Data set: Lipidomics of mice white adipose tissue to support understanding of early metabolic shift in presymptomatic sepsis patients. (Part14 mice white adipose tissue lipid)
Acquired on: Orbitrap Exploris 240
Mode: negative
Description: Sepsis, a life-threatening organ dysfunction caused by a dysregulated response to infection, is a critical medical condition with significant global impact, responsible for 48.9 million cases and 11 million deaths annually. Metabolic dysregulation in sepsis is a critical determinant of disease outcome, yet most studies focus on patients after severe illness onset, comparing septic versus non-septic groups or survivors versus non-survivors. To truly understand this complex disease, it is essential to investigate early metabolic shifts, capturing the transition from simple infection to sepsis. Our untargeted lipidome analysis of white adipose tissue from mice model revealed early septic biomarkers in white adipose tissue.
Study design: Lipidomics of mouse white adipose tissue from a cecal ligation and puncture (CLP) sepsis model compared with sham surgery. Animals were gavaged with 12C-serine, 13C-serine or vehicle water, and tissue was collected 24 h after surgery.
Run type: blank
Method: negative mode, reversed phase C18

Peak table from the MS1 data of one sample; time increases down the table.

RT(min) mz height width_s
8.95 227.495 2.8e4 19
8.96 469.781 3.9e4 7
8.96 581.140 2.6e4 5
8.96 790.783 2.4e4 5
8.97 523.987 3.0e4 6
8.97 299.919 2.6e4 9
8.97 355.855 2.4e4 7
8.98 508.122 2.4e4 7
8.98 236.759 2.3e4 11
8.99 508.817 2.5e4 5
9.00 247.840 3.2e4 67
9.00 616.839 2.8e4 9
9.00 275.879 2.7e4 19
9.02 223.848 3.0e4 19
9.03 248.850 3.0e4 27
9.03 880.215 2.7e4 11
9.03 280.941 2.6e4 7
9.04 420.068 3.6e4 28
9.04 566.774 2.9e4 48
9.04 256.822 2.6e4 4
9.04 293.884 2.6e4 45
9.05 506.132 3.1e4 21
9.05 426.103 2.8e4 7
9.05 627.255 2.7e4 11
9.05 585.821 2.5e4 26
9.05 780.760 2.5e4 12
9.05 445.085 2.4e4 25
9.05 419.074 2.4e4 10
9.05 202.073 2.4e4 4
9.06 211.831 4.0e4 27
9.06 514.833 3.6e4 19
9.06 774.808 3.3e4 46
9.06 836.778 3.2e4 8
9.06 208.936 2.9e4 12
9.06 696.793 2.5e4 16
9.06 603.809 2.5e4 9
9.07 654.807 5.8e4 29
9.07 563.832 3.9e4 27
9.07 454.134 3.0e4 12
9.07 227.932 2.8e4 30
9.07 281.854 2.7e4 25
9.07 227.925 2.4e4 4
9.07 214.783 2.3e4 26
9.08 291.200 4.5e4 13
9.08 457.879 4.0e4 38
9.08 272.959 3.3e4 21
9.08 564.829 2.9e4 15
9.08 608.331 2.6e4 13
9.08 544.184 2.6e4 39
9.08 572.791 2.5e4 13
9.09 706.821 5.8e4 29
9.09 278.908 5.7e4 15
9.09 384.161 3.9e4 13
9.09 448.100 3.6e4 18
9.09 384.875 3.2e4 43
9.09 312.857 3.1e4 7
9.09 1026.253 3.1e4 9
9.09 589.833 2.3e4 4
9.10 592.837 5.1e4 18
9.10 303.913 3.5e4 9
9.10 412.192 3.2e4 16
9.10 337.205 3.0e4 10
9.10 576.174 2.9e4 13
9.10 466.160 2.6e4 5
9.10 452.863 2.5e4 5
9.11 277.184 4.8e4 11
9.11 581.140 3.8e4 3
9.11 304.925 2.9e4 7
9.11 305.216 2.7e4 11
9.11 443.831 2.6e4 46
9.11 447.106 2.5e4 7
9.11 313.164 2.4e4 4
9.11 367.907 2.4e4 17
9.13 606.195 4.9e4 19
9.13 446.845 4.6e4 11
9.13 617.226 4.5e4 21
9.13 644.788 3.9e4 23
9.13 704.299 3.4e4 6
9.13 634.762 3.3e4 15
9.13 221.850 3.1e4 131
9.13 582.880 3.0e4 9
9.13 329.085 2.8e4 5
9.13 437.848 2.8e4 8
9.13 458.861 2.7e4 8
9.13 411.881 2.6e4 15
9.14 554.869 5.4e4 46
9.14 305.927 4.6e4 18
9.14 660.825 4.0e4 27
9.14 393.171 3.2e4 7
9.14 216.780 2.5e4 11
9.14 343.894 2.4e4 7
9.15 353.200 3.4e4 9
9.15 227.492 3.2e4 12
9.15 716.777 3.1e4 18
9.15 281.950 3.1e4 21
9.15 355.158 3.0e4 4
9.15 254.917 2.5e4 15
9.15 238.932 2.5e4 7
9.16 381.859 2.8e4 40
9.16 241.883 2.7e4 19
9.16 436.876 2.7e4 8
9.16 233.930 2.5e4 17
9.16 247.983 2.4e4 9
9.17 309.174 5.3e4 11
9.17 289.938 4.4e4 38
9.17 307.856 3.4e4 11
9.17 712.775 3.1e4 42
9.17 582.819 3.1e4 18
9.17 405.864 2.4e4 13
9.17 385.892 2.3e4 7
9.18 722.795 4.7e4 16
9.18 201.071 4.5e4 11
9.18 274.960 3.3e4 21
9.18 213.873 3.2e4 13
9.18 712.838 2.8e4 26
9.18 500.141 2.4e4 24
9.19 326.904 3.7e4 23
9.19 458.129 3.4e4 17
9.19 525.866 2.6e4 9
9.19 603.810 2.6e4 7
9.19 657.157 2.4e4 4
9.19 306.859 2.3e4 20
9.19 390.873 2.3e4 25
9.19 256.822 2.3e4 5
9.20 569.846 3.7e4 17
9.20 565.281 3.3e4 7
9.20 588.819 3.0e4 9
9.21 622.856 4.1e4 58
9.21 680.756 3.2e4 25
9.21 466.161 2.8e4 13
9.22 736.016 2.8e4 15
9.22 619.224 2.7e4 17
9.22 206.840 2.5e4 5
9.25 233.931 2.4e4 11
9.25 303.913 2.3e4 9
9.26 587.978 4.1e4 9
9.26 304.939 2.8e4 26
9.28 354.913 3.4e4 15
9.28 573.789 3.1e4 45
9.30 734.018 2.9e4 13
9.30 328.881 2.8e4 31
9.30 307.856 2.8e4 14
9.32 450.845 2.3e4 21
9.35 577.085 3.0e4 15
9.35 243.947 2.6e4 37
9.35 1025.253 2.5e4 9
9.36 258.916 2.7e4 23
9.38 784.765 2.9e4 11
9.38 302.899 2.8e4 6
9.38 818.067 2.8e4 9
9.39 637.768 2.9e4 7
9.40 491.830 2.7e4 5
9.40 506.132 2.4e4 7
9.42 213.870 3.0e4 3
9.42 564.830 2.8e4 24
9.42 295.043 2.8e4 19
9.42 589.833 2.5e4 19
9.43 670.028 3.1e4 33
9.43 445.085 2.9e4 17
9.43 221.852 2.4e4 9
9.45 716.778 2.9e4 8
9.46 259.897 2.3e4 3
9.47 514.833 2.5e4 13
9.47 447.972 2.3e4 12
9.48 972.107 4.8e4 9
9.48 596.010 4.0e4 57
9.48 247.840 3.1e4 88
9.48 525.866 2.8e4 19
9.48 234.912 2.8e4 15
9.48 371.840 2.7e4 25
9.49 755.760 3.3e4 16
9.49 206.840 2.3e4 8
9.50 970.109 3.4e4 11
9.50 686.773 3.0e4 34
9.50 208.936 2.8e4 18
9.50 651.104 2.4e4 11
9.51 732.177 2.7e4 10
9.51 758.766 2.3e4 10
9.52 331.979 2.7e4 13
9.52 238.872 2.5e4 19
9.52 634.822 2.5e4 14
9.53 508.816 3.1e4 8
9.53 251.787 3.0e4 7
9.53 576.175 2.5e4 9
9.54 306.858 2.3e4 7
9.56 656.160 3.6e4 17
9.56 247.983 2.8e4 10
9.57 748.744 2.7e4 32
9.57 385.893 2.5e4 5
9.58 291.200 4.1e4 7
9.58 953.233 3.7e4 125
9.58 693.790 2.7e4 23
9.59 234.912 2.5e4 20
9.59 508.122 2.3e4 7
9.60 379.156 2.4e4 16
9.62 506.132 3.2e4 18
9.62 521.846 3.0e4 14
9.62 280.905 2.6e4 33
9.63 563.833 2.4e4 11
9.64 635.760 3.1e4 16
